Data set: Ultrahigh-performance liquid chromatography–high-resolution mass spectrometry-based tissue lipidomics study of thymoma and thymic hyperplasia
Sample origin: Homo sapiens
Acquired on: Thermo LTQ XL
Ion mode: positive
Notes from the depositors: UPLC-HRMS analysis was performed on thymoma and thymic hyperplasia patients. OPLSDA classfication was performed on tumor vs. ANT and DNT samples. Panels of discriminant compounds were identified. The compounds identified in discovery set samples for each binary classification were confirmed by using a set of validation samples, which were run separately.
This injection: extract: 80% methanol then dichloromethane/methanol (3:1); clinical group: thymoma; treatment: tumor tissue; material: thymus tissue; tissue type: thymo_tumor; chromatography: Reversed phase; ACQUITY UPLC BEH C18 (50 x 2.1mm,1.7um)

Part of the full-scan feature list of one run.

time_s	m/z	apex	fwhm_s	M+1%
1013	903.840	2.8e4	7	-
1013	907.760	2.5e4	15	-
1014	199.962	2.6e4	18	-
1015	914.814	6.0e4	9	71
1015	978.846	2.7e4	9	56
1016	163.115	2.5e4	18	-
1017	810.755	9.8e4	12	59
1017	100.426	5.8e4	6	-
1020	384.335	4.0e4	9	-
1021	876.671	2.6e4	10	-
1021	877.933	2.0e4	7	-
1022	877.838	8.8e4	7	41
1022	219.454	1.9e4	10	-
1022	903.725	1.8e4	7	-
1022	903.918	1.4e4	4	-
1022	432.237	1.2e4	8	-
1023	897.730	1.1e5	14	44
1023	903.794	6.8e4	11	-
1023	219.204	3.3e4	10	-
1023	225.707	2.4e4	12	26
1023	429.437	2.3e4	9	-
1023	925.753	1.7e4	9	-
1023	966.229	1.5e4	9	-
1023	225.958	1.4e4	11	-
1023	903.714	1.3e4	6	-
1023	903.934	1.2e4	6	-
1024	907.770	1.0e5	15	70
1024	103.205	4.2e4	8	-
1024	877.866	2.8e4	12	-
1024	918.845	2.1e4	6	-
1024	903.754	1.9e4	8	-
1024	946.842	1.8e4	12	-
1024	103.317	1.4e4	8	-
1024	944.850	1.4e4	4	-
1024	877.669	1.3e4	7	-
1024	960.896	1.2e4	6	-
1025	877.772	4.7e4	8	-
1025	876.727	4.0e4	9	64
1025	858.791	3.9e4	10	65
1025	876.871	3.7e4	9	81
1025	855.742	3.5e4	16	87
1025	871.717	2.9e4	7	77
1025	877.730	2.5e4	9	-
1025	832.775	1.5e4	12	-
1025	876.658	1.3e4	9	98
1025	882.759	1.0e5	13	25
1025	199.964	3.3e4	8	-
1025	902.907	2.9e4	5	60
1025	902.739	2.7e4	10	-
1025	902.716	2.7e4	9	-
1025	876.640	2.3e4	7	-
1025	933.855	2.2e4	10	-
1025	877.892	2.1e4	4	-
1025	902.929	1.9e4	10	-
1025	884.804	1.8e4	6	-
1025	833.778	1.6e4	5	-
1025	920.826	1.6e4	15	72
1025	1047.870	1.5e4	11	95
1025	604.500	1.3e4	7	-
1026	923.744	8.1e4	14	65
1029	954.847	3.8e4	14	69
1029	429.429	1.4e4	5	-
1030	876.849	5.3e4	7	-
1030	384.336	4.5e4	17	-
1030	198.088	2.9e4	12	-
1030	903.869	2.1e4	6	-
1031	919.850	2.2e4	8	-
1031	199.968	1.4e4	6	-
1031	429.425	1.2e4	20	-
1032	838.786	7.0e4	12	46
1032	916.831	5.6e4	13	67
1032	199.966	2.2e4	7	-
1032	384.367	1.6e4	17	-
1032	834.790	1.2e4	16	67
1034	163.004	2.2e4	5	-
1035	429.416	1.5e4	20	-
1036	100.650	1.1e5	3	-
1037	429.419	1.5e4	8	-
1038	909.787	8.1e4	10	49
1038	100.762	4.8e4	6	-
1038	103.429	4.7e4	8	-
1038	925.760	4.4e4	10	59
1038	103.541	2.5e4	6	-
1038	163.004	1.8e4	8	-
1038	935.802	1.4e4	8	-
1039	189.102	4.9e4	16	-
1039	956.863	4.1e4	13	72
1039	883.772	2.4e4	11	67
1039	860.806	1.8e4	8	49
1041	853.805	5.5e4	11	29
1041	908.857	1.6e4	10	-
1043	199.964	1.3e4	24	-
1044	116.070	5.8e4	38	-
1044	384.370	1.5e4	26	-
1045	867.820	1.2e4	17	-
1047	892.832	3.4e4	14	66
1047	918.847	3.0e4	16	-
1047	198.089	2.5e4	13	-
1047	866.816	2.0e4	14	-
1050	198.090	1.6e4	18	-
